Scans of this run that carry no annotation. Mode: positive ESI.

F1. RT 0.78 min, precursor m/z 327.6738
ProductMz    height
 225.1122       100
 327.6770        18
 188.1277        17
 244.0812         7
 227.1101         7
 226.1141         5
 262.0958         4
 189.1329         3
 142.0210         3
 255.1042         3

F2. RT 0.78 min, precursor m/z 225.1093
ProductMz    height
 225.1107       100
 142.0140        32
 188.1288        25
 214.0786        19
 160.0242         7
 139.0078         7
 159.9418         6
 157.0109         6
 194.0977         5
 206.1440         5

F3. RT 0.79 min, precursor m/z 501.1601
ProductMz    height
 228.1227       100
 260.0560        82
 465.1909        81
 466.1846        67
 296.0394        62
 212.0379        51
 278.0683        44
 298.0308        36
 261.0543        32
 296.1047        31

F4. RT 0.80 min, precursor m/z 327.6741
ProductMz    height
 225.1132       100
 327.6774        18
 188.1285         9
 244.0853         7
 214.0738         5
 246.1274         5
 142.0125         4
 216.1021         3
 262.0918         3
 213.0630         3

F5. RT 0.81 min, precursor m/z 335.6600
ProductMz    height
 206.1404       100
 260.0630        30
 207.1403        27
 242.0442        25
 290.0982        21
 185.9798        21
 278.0678        20
 188.1259        20
 230.0435        19
 189.1406        16

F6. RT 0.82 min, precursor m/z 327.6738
ProductMz    height
 225.1108       100
 188.1284         9
 206.1402         7
 244.0968         6
 142.0187         6
 214.0736         5
 216.1076         5
 262.0985         4
 285.2967         4
 233.0874         4

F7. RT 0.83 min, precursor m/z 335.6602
ProductMz    height
 206.1365       100
 260.0566        47
 230.0514        29
 212.0350        23
 170.1127        23
 172.0030        17
 207.1406        16
 213.0381        12
 102.0567        11
 318.1288        11

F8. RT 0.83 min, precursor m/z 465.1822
ProductMz    height
 465.1850       100
 260.0582        72
 188.1304        36
 243.1315        33
 334.1179        32
 277.0562        29
 206.0261        27
 242.0410        24
 335.1351        24
 261.1461        23

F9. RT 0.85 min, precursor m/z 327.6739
ProductMz    height
 225.1111       100
 327.6755        25
 188.1269        11
 214.0761        10
 244.0877         9
 262.0894         6
 206.1430         6
 226.1169         5
 216.1057         3
 175.0858         3

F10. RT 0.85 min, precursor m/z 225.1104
ProductMz    height
 225.1111       100
 188.1236        28
 160.0310        27
 214.0748        22
 169.0113        16
 160.0473        14
 103.0788        13
 112.9916        12
 183.0402        11
 209.1079        11

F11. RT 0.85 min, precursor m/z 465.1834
ProductMz    height
 259.0523       100
 260.0602        89
 206.1356        86
 261.1465        66
 188.1260        55
 316.1114        46
 368.1388        44
 334.1282        41
 278.0667        40
 389.1114        37

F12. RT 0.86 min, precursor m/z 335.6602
ProductMz    height
 206.1408       100
 260.0583        26
 230.0413        25
 188.1271        21
 240.0200        19
 202.0501        17
 184.0045        12
 212.0342        11
 103.0736        11
 228.0184        11

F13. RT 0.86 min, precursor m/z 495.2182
ProductMz    height
 449.2144       100
 290.0892        68
 262.0990        34
 374.1480        26
 244.0851        23
 450.2185        21
 356.1422        15
 214.0745        14
 451.2098        12
 272.0353        10

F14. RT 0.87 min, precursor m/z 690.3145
ProductMz    height
 485.1979       100
 449.2163        68
 487.1886        38
 244.0869        32
 374.1458        19
 486.1930        14
 262.0941        13
 298.0711        10
 488.1930         9
 450.2189         8

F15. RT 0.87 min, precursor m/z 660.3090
ProductMz    height
 455.1873       100
 456.1886        28
 250.0560        16
 325.1239        10
 268.0671         9
 335.1097         8
 322.1196         8
 321.1158         6
 454.1891         6
 419.1682         6

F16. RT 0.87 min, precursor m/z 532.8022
ProductMz    height
 225.1135       100
 327.6786        43
 328.1838        12
 329.6749        11
 188.1295        10
 244.0840         9
 214.0731         7
 228.1163         6
 328.6892         6
 262.0960         5

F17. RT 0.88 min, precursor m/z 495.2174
ProductMz    height
 449.2167       100
 290.0935        80
 374.1502        31
 495.2195        31
 244.0914        28
 331.1202        17
 262.1017        13
 196.0769        11
 214.0738        10
 285.1068         9

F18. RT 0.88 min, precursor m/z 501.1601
ProductMz    height
 465.1889       100
 296.0343        68
 188.1287        52
 228.1204        47
 296.1060        22
 228.0508        21
 230.0482        20
 466.1950        19
 298.0376        17
 260.0580        17

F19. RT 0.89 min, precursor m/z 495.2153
ProductMz    height
 449.2162       100
 244.0848        69
 262.0980        63
 290.0948        49
 450.2226        46
 374.1498        33
 169.0161        30
 232.0975        18
 214.0771        16
 375.1495        16

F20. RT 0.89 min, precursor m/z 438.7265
ProductMz    height
 206.1383       100
 260.0589        25
 335.1250        17
 242.0483        15
 207.1407        14
 188.1280        13
 390.1288        10
 230.0483        10
 212.0361         9
 229.1280         6

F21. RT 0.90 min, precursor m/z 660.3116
ProductMz    height
 455.1891       100
 456.1893        41
 325.1254        19
 453.1867        17
 454.1906        16
 250.0536        13
 324.1322         9
 419.1653         9
 437.1742         8
 322.1123         8

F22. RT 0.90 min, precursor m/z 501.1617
ProductMz    height
 465.1927       100
 188.1276        74
 296.0333        43
 466.1947        26
 467.1863        18
 260.0515        17
 317.1162        16
 335.1269        15
 240.0540        13
 212.0365        13

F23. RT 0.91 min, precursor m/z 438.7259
ProductMz    height
 206.1387       100
 260.0564        18
 207.1432        11
 335.1239        11
 242.0491         8
 230.1252         7
 278.0660         7
 212.0362         7
 229.1265         5
 230.0464         5

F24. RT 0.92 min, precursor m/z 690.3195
ProductMz    height
 485.1928       100
 449.2158        83
 374.1494        38
 486.1954        35
 487.1918        33
 244.0857        25
 214.0759        18
 375.1478        12
 298.0753        11
 452.2201        10

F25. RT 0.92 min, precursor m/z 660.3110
ProductMz    height
 455.1870       100
 456.1887        17
 453.1837        16
 457.2020        16
 437.1742        15
 335.1122        13
 325.1245        13
 322.1156        10
 268.0686        10
 326.1307         8

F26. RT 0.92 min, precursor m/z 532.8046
ProductMz    height
 225.1124       100
 327.6808        63
 328.1789        15
 244.0844         7
 328.6757         6
 188.1207         5
 226.1098         5
 206.1407         4
 329.6814         4
 262.0848         3

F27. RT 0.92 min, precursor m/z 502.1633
ProductMz    height
 465.1914       100
 296.0385        47
 228.1213        43
 260.0602        23
 278.0696        21
 188.1291        21
 335.1357        20
 242.0529        15
 212.0407        12
 467.1805        12

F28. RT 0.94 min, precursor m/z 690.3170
ProductMz    height
 485.1940       100
 244.0858        45
 487.1910        43
 449.2211        38
 486.1943        32
 262.0999        30
 319.1479        21
 374.1530        18
 450.2189        18
 214.0781        14

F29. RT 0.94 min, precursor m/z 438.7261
ProductMz    height
 206.1382       100
 260.0569        38
 188.1306        24
 335.1253        20
 230.0493        15
 212.0359        11
 242.0463        10
 207.1415        10
 231.1287         8
 233.1016         8

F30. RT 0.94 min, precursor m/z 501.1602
ProductMz    height
 465.1885       100
 296.0341        76
 260.0571        62
 188.1320        45
 298.0400        42
 228.1151        41
 297.0908        28
 212.0340        27
 466.1949        27
 335.1254        26

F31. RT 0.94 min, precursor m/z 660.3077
ProductMz    height
 455.1873       100
 456.1910        46
 322.1107        28
 453.1972        21
 250.0537        21
 454.2159        13
 419.1586        13
 454.1869        11
 325.1245        11
 457.1801        11

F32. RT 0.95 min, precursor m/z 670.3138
ProductMz    height
 465.1874       100
 260.0586        84
 335.1485        33
 335.1230        33
 205.0597        31
 429.1814        31
 467.1926        30
 462.0146        28
 390.1291        26
 447.1790        22

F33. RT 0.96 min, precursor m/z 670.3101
ProductMz    height
 465.1863       100
 466.1898        43
 260.0545        24
 335.1248        14
 372.1206        12
 231.0391        12
 345.1064        11
 230.0548        11
 243.0536        11
 301.1119        10

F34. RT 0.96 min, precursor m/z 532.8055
ProductMz    height
 225.1126       100
 327.6800        49
 328.1790        18
 188.1271         7
 244.0909         5
 206.1356         4
 214.0755         3
 328.6798         2
 329.1954         2

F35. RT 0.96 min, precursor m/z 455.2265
ProductMz    height
 435.2262       100
 305.1652        33
 228.1220        30
 230.0929        23
 328.1686        15
 248.1045        12
 323.1189        11
 247.1263        11
 206.1440        11
 326.1295        10

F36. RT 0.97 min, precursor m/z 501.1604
ProductMz    height
 465.1897       100
 296.0392        91
 188.1271        70
 335.1246        41
 296.1083        33
 260.0594        28
 229.1321        22
 230.0456        21
 297.0979        20
 202.0529        19

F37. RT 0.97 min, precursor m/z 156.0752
ProductMz    height
 156.0769       100
 124.0497        10

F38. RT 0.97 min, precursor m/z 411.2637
ProductMz    height
 206.1395       100
 207.1422        18
 188.1255        11
 228.1197         3
 205.0982         3
 189.1364         2

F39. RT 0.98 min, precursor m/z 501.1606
ProductMz    height
 296.0333       100
 465.1952        88
 260.0615        81
 188.1264        48
 466.2122        36
 228.1187        34
 390.1228        28
 278.0685        22
 298.0334        22
 261.0575        19

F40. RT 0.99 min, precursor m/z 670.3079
ProductMz    height
 465.1892       100
 335.1257        63
 260.0592        38
 212.0337        15
 467.1978        15
 447.1793        12
 244.0880        11
 261.0674        11
 333.1313        10
 258.0389         9

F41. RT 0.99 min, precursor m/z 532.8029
ProductMz    height
 225.1122       100
 327.6805        87
 328.1817        29
 244.0820        12
 328.6815        12
 227.1092         5
 188.1293         4
 329.6962         3
 214.0716         3
 330.1701         3

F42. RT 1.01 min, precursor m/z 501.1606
ProductMz    height
 465.1896       100
 296.0356        78
 228.1220        46
 260.0597        43
 466.1896        34
 188.1313        20
 182.0248        18
 467.1997        17
 297.0346        16
 242.0485        13

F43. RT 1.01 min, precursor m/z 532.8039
ProductMz    height
 225.1118       100
 327.6794        56
 328.1816        18
 188.1265        12
 244.0865         9
 226.1100         7
 206.1417         4
 232.0826         3
 328.6786         3
 248.1243         3

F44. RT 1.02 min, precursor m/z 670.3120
ProductMz    height
 465.1898       100
 260.0591        28
 335.1238        25
 466.1884        16
 212.0425         9
 336.1504         8
 200.0376         8
 296.0785         7
 317.1864         7
 447.1753         7

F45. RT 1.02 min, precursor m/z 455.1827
ProductMz    height
 435.2281       100
 455.1849        95
 322.1074        55
 250.0538        49
 206.1388        37
 436.2346        33
 268.0656        29
 228.1214        28
 305.1698        28
 202.1009        23

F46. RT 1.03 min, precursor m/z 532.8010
ProductMz    height
 225.1124       100
 327.6769        47
 328.1847        21
 226.1111         6
 226.0741         5
 188.1269         5
 244.0913         4
 214.0806         4
 206.1355         4
 174.9200         3

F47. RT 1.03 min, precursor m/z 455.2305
ProductMz    height
 435.2232       100
 436.2328        30
 250.0531        19
 228.1222        13
 302.1506        12
 248.0637        11
 305.1555        11
 315.1503        11
 317.0945        11
 307.1052        10

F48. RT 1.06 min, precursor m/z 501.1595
ProductMz    height
 228.1211       100
 465.1948        89
 296.0357        74
 260.0549        46
 466.2084        44
 188.1289        41
 242.0514        26
 335.1264        25
 212.0365        24
 297.0367        24

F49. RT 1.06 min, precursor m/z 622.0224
ProductMz    height
 622.0247       100
 476.1061        18
 352.9410        17
 393.9695        17
 469.1613        12
 222.9295        10
 539.9962        10
 212.9147        10
 289.9604         9
 465.1948         9

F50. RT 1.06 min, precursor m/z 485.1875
ProductMz    height
 485.1888       100
 449.2246        59
 279.1188        37
 374.1484        33
 244.0482        31
 279.0787        29
 300.0763        27
 244.0839        26
 214.0699        24
 347.1274        22

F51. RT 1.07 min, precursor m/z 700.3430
ProductMz    height
 495.2207       100
 290.0996        56
 374.1400        48
 496.2233        44
 449.2241        33
 431.2054        28
 228.1243        21
 293.0650        19
 534.1686        19
 420.0906        17

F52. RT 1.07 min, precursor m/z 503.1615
ProductMz    height
 296.0320       100
 260.0603        57
 465.1792        41
 188.1275        37
 466.1980        33
 230.0481        31
 297.0426        26
 298.0315        26
 228.1169        22
 460.1893        21

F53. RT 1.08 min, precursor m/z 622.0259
ProductMz    height
 622.0278       100
 360.1136        11
 440.9967        10
 249.9614        10
 540.0154         9
 228.9737         9
 338.0156         8
 291.9422         8
 289.9437         8
 319.9362         8

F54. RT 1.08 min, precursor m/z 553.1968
ProductMz    height
 228.1207       100
 348.0742        22
 435.2274        15
 545.1231        13
 284.9998        11
 489.1575        11
 229.1175         6
 229.8867         5

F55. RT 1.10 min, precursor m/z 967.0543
ProductMz    height
 922.0099       100
 923.0158        27
 228.1221        11
 229.1255         9
 227.9261         8
 789.9930         7
 924.0098         6
 342.9268         6
 881.8493         5
 923.1665         5

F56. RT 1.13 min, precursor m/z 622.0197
ProductMz    height
 289.9443       100
 558.0143        95
 228.1228        85
 393.9759        82
 455.9809        82
 525.9160        70
 353.9511        55
 287.9442        54
 248.9758        51
 290.0166        51

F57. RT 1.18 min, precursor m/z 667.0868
ProductMz    height
 622.0283       100
 287.9423        23
 228.1182        17
 623.0481        15
 478.1347        12
 177.1053        10
 581.9362        10
 349.9082        10
 342.0500         8
 433.9766         8

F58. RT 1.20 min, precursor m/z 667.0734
ProductMz    height
 622.0277       100
 623.0361        12
 247.9950        11
 227.0797        10
 462.0015        10
 540.0257         9
 518.7589         8
 413.9819         8
 457.9778         7
 544.9838         7

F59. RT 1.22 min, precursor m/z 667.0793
ProductMz    height
 622.0302       100
 623.0195        16
 478.0075        10
 513.1035        10
 540.0545         9
 394.9481         9
 312.9300         7
 542.0405         7
 462.0006         7
 413.9572         6

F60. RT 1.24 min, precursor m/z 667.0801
ProductMz    height
 622.0317       100
 320.8532        16
 623.0329        11
 228.1257        10
 365.0795         9
 276.9487         9
 359.0284         8
 344.0269         8
 475.0026         7
 477.9895         7

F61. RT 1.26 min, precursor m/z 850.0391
ProductMz    height
 807.9986       100
 850.0294        29
 280.8617        17
 676.9762        13
 528.0405        12
 348.9779        10
 398.9821        10
 592.6163        10
 676.0230        10
 451.9578        10

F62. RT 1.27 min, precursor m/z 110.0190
ProductMz    height
  87.0040       100
  99.0151        80
  94.0534        16

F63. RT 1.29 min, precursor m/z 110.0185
ProductMz    height
  98.5123       100
  87.0028        21

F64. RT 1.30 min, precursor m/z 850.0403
ProductMz    height
 808.0140       100
 675.9650        52
 850.0387        40
 228.1222        36
 543.9945        34
 291.9422        28
 484.8969        24
 520.0775        24
 750.5547        22
 383.0620        22

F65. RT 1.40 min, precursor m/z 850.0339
ProductMz    height
 807.9959       100
 809.0070        42
 451.9504        37
 745.0231        21
 554.7855        21
 228.1101        19
 261.8026        18
 468.6658        16
 677.0064        16
 817.4324        16

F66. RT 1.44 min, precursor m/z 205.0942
ProductMz    height
 188.0705       100
 189.0737        25
 188.1252        11
 146.0618         9
 144.0799         7
 147.0658         6
 113.0597         5
 118.0671         5
 160.0960         5
 170.0620         3

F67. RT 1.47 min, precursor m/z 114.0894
ProductMz    height
 114.0912       100
 113.0597        28

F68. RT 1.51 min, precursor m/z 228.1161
ProductMz    height
 186.9547       100
 118.0866        93
 204.9649        81
 151.1523        54
 183.1079        54
  89.0576        49
 211.1695        43
 182.9810        40
 183.1460        40
 210.9269        40

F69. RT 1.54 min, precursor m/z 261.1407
ProductMz    height
 261.1430       100
 132.0997        54
 244.1081        21
 150.0599        20
 200.2263        19
 246.8622        19
 216.1405        19
 227.0970        13
 245.0972        13
 235.9769        13

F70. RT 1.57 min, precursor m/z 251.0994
ProductMz    height
 206.1391       100
 205.1250        42
 193.7732        13
 150.9147         5

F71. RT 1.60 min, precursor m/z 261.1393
ProductMz    height
 198.0832       100
  94.8987        99
 206.1368        93
 244.0822        50
 246.9737        14

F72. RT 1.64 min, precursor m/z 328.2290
ProductMz    height
 283.1778       100
 159.0198        58
 326.2178        44
 161.0284        42
 267.2611        35
 281.2124        34
 306.0427        31
 283.2055        28
 190.9622        23
 134.0427         6

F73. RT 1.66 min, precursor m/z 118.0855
ProductMz    height
 118.0891       100
 118.1254        16
 118.1650         5

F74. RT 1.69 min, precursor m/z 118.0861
ProductMz    height
 118.0861       100
  91.0537        13

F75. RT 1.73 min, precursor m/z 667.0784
ProductMz    height
 622.0275       100
 622.1528        13
 280.9938        12
 311.9644        10
 601.5574        10
 288.9435        10
 352.9413         9
 391.9869         9
 487.1887         8
 476.1150         8

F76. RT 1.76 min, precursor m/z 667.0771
ProductMz    height
 622.0312       100
 540.0052        15
 291.9469        10
 623.0491        10
 253.9742         9
 254.9250         7
 589.7603         7
 558.0148         7
 373.1500         6
 491.2863         6

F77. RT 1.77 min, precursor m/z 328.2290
ProductMz    height
 283.1754       100
 123.1202        31
 284.1778        21
 210.9825        12
 251.0069        12
 221.1423        11
 294.1621        11
 268.0211        10
 309.1371        10
 263.3289         9

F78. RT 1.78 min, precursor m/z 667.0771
ProductMz    height
 622.0265       100
 267.9362        20
 228.1194        18
 535.2353        18
 396.9520        15
 421.0701        14
 415.9685        14
 475.9863        13
 229.9209        12
 310.9568        12

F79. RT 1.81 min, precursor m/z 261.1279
ProductMz    height
 206.1411       100
 221.0421       100
 218.8828        99
 170.0605        48

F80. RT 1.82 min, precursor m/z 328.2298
ProductMz    height
 328.2314       100
 283.1796        67
 226.8621        42
 258.1450        25
 195.1306        23
 131.1090        23
 204.8001        22
 300.0581        22
 256.8928        21
 284.1814        20

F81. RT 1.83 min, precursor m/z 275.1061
ProductMz    height
 109.0991       100
 255.0883        92
 229.9889        72
 217.1060        56
 229.9524        39
 255.9104        32
 228.8180        30
 175.1457        21

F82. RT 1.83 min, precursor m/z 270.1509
ProductMz    height
 253.1279       100
 254.1823         5
 255.2900         5

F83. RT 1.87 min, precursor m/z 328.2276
ProductMz    height
 283.1740       100
 106.0530        24
 133.0857        23
 237.1316        18
 168.1848        13
 175.1143        13
 202.0574        12
 310.1962        12
 247.1225        11
 281.9472        11

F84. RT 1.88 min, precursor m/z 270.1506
ProductMz    height
 253.1296       100
 207.1169        38
 103.0403        35
 208.1282        18
 235.1134        15
 239.1469        12
 212.2130        11
 237.2388        10
 211.1969         4
 182.9717         2

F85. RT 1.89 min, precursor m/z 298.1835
ProductMz    height
 298.1852       100
 253.1285        69
 283.1752        66
 103.0420        12
 133.0827        12
 235.1210        11
 147.0650         8
 288.9842         7
 131.0733         7
 135.1152         6

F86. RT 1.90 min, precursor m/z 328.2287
ProductMz    height
 283.1765       100
 234.1219        17
 247.1222        16
 229.1285        14
 311.1299        13
 242.1575         9
 284.1704         9
 133.0859         9
 197.1208         9
 113.1376         9

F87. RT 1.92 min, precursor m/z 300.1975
ProductMz    height
 283.1740       100
 284.1848        18
 236.1333        18
 222.0721        16
 253.1209        13
 239.9296        12
  89.0571        11
 246.0341        11
 133.0890        10
 247.0823         9

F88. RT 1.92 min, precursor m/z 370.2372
ProductMz    height
 160.0973       100
 227.1042        82
 245.1399        75
 176.1287        67
 132.1056        58
 366.8684        58
 253.1541        57
 265.1861        55
 218.0401        53
 242.0361        45

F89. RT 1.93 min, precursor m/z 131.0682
ProductMz    height
 131.0682       100
  99.5161        47
  89.5060        41
 113.0637        35
 108.5472         5

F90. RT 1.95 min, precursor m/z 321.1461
ProductMz    height
 303.1474       100
 319.1351        87
 217.8916        40
 199.0248        33
 173.0960        32
 299.1410        28
 206.1373        24

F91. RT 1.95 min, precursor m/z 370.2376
ProductMz    height
 354.2087       100
 220.1469        80
 185.0791        76
 305.1810        75
 134.0472        73
 204.1111        71
 355.1625        71
 137.0815        70
 326.2837        60
 174.1023        54

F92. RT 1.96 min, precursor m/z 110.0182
ProductMz    height
  96.0086       100
 102.0329        75

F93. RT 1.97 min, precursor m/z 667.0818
ProductMz    height
 622.0239       100
 228.9799        13
 607.1600        11
 455.9992        10
 357.7205        10
 561.9441        10
 623.0556        10
 164.9194        10
 450.0459         9
 624.9911         9

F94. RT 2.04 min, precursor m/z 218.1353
ProductMz    height
 218.1365       100
 176.9268        16
 200.1276        15
  88.0756        13
 172.1306        11
 202.1039        11
 177.1046        10
 145.0810         9

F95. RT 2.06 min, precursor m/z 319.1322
ProductMz    height
 303.1464       100
 285.0824        40
  88.0473        33
 131.1049        25
 295.9723        24
 265.1578        22
 247.1151        21
 275.1006        14
 203.0902        12
 205.8075        10

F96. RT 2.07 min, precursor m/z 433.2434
ProductMz    height
 228.1204       100
 424.6917        18
 206.1289        11
 382.1410        10
 254.8819         9
 397.2071         9
 226.1005         8
 393.2140         8
 217.0361         8
 229.1263         7

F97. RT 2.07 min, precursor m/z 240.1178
ProductMz    height
 240.1167       100
 214.1365        31
 131.0684        24

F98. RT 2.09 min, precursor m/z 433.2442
ProductMz    height
 228.1247       100
 229.1244        33
 164.9240        24
 226.1096        15
 397.3050        12
 302.9708        12
 424.2350        11
 343.1013        11
  84.0849         8
 229.0815         5

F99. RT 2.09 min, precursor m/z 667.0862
ProductMz    height
 622.0288       100
 622.8392        19
 427.1275        14
 415.9813        14
 445.2068        14
 533.5697        13
 351.9542        12
 227.9134        12
 664.6724        12
 652.2780        11

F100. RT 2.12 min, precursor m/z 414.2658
ProductMz    height
 228.1205       100
 220.1546        76
 298.1576        43
 308.2069        40
 176.1319        39
 110.0669        35
 227.1402        33
 226.1059        32
 389.0819        30
 256.1255        29

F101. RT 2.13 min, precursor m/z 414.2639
ProductMz    height
 220.1551       100
 228.1189        92
 176.1319        90
 264.1695        68
 281.0957        46
 407.7179        40
 381.1459        38
 308.2136        38
 264.1968        35
 329.1133        34

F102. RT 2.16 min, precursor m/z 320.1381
ProductMz    height
 320.1386       100
 171.0981        64
 261.1276        23
 171.1249        22
 262.1293        21
 188.0752        16
 265.1531        15
 303.1688        14
 286.1726        14
 255.8977         7

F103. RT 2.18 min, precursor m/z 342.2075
ProductMz    height
 297.1537       100
 327.2040        55
 177.1078        19
 298.1597        16
 133.0845        16
 279.9880        11
 217.0969        10
  87.0423         9
 324.2073         9
  89.0619         8

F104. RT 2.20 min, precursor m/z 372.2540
ProductMz    height
 327.2058       100
 329.2115        13
 316.0894         8
 296.1430         8
 178.1159         7
 354.2147         7
 145.0457         7
 182.0760         6
 209.0933         6
  89.0604         6

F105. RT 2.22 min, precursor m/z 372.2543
ProductMz    height
 327.2049       100
 354.2110        40
 328.2053        34
 133.0872        32
 293.1783        23
 336.2039        17
 221.1412        14
 327.2963        13
 329.2100        12
 205.0195        12

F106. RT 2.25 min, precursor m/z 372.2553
ProductMz    height
 372.2575       100
 327.2009        93
 354.2109        66
 328.2067        24
 160.1000        18
 133.0903        12
 283.1811        10
 336.1992        10
 265.1812         7
 116.0702         7

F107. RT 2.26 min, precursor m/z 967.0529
ProductMz    height
 922.0067       100
 923.0487        13
 922.9973        13
 790.0110        10
 677.9789         8
 956.5613         7
 235.1028         7
 924.0128         7
 475.1539         6
 922.1365         6

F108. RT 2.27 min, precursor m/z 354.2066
ProductMz    height
 160.0981       100
 326.2256        78
 165.0535        69
 201.1262        66
 204.1040        61
 207.1320        61
 204.1281        58
 205.9375        57
 336.1256        53
 337.1956        52

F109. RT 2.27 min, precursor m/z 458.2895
ProductMz    height
 458.2941       100
 264.1818        19
 140.0669         8
 221.1645         7
 159.0933         7
 423.0928         6
 244.1327         6
 255.0824         5
 220.1449         5
 397.2456         5

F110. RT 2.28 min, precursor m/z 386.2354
ProductMz    height
 341.1819       100
 350.2195        45
 234.1382        32
 244.9195        31
 341.1485        31
 350.1743        30
 297.1659        28
 317.9927        25
 248.0073        24
 338.2254        23

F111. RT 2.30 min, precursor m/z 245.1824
ProductMz    height
 245.1863       100
  86.0979        52
 198.1368        17
 185.1315        16

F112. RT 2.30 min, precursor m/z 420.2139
ProductMz    height
 117.0544       100
 384.6969        96
 120.0815        95
 179.0926        92
 394.0834        78
 375.0049        77
 390.2024        74
 207.1049        65
 418.2194        65
 373.1811        63

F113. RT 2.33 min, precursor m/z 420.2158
ProductMz    height
 120.0801       100
 327.2089        85
 297.2006        67
 323.2261        65
 305.1680        63
 283.9778        58
 376.2025        58
 260.0829        52
 149.0215        50
 297.1526        36

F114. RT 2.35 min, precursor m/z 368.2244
ProductMz    height
 262.1636       100
 368.2271        55
 218.1350        48
 174.1183        31
 350.2122        29
 354.2041        25
 130.0901        22
 196.0750        21
 220.1214        20
 210.1662        19

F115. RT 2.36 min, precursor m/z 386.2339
ProductMz    height
 341.1819       100
 371.2398        23
 103.0364        20
 350.2234        19
 295.1705        18
 174.1181        17
 175.0893        12
 342.2072        12
 371.2883        11
 191.0909        11

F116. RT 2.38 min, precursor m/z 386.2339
ProductMz    height
 386.2383       100
 371.2304        87
 341.1814        28
 133.0841        19
 235.1220        10
 140.0694         9
 221.1371         8
 177.1112         8
 369.2228         7
 382.4355         6

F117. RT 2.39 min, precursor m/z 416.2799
ProductMz    height
 416.2841       100
 398.2405        88
 371.2267        53
 160.0957        26
 204.1211        26
 399.2426        16
 177.1120        16
 292.1752        13
 380.2272        13
 370.2465        10

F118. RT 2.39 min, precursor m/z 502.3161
ProductMz    height
 502.3213       100
 375.9026        11
 264.1781        10
 153.0884         9
 193.1085         9
 295.1786         9
 185.1313         9
 352.2328         9
 223.1463         8
 447.7607         8

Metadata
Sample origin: Homo sapiens
Mass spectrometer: maXis
Preparation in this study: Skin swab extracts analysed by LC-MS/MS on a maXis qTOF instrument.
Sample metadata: material: skin swab extract
Data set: skin swabs
Keywords: skin swabs, lesions
MassIVE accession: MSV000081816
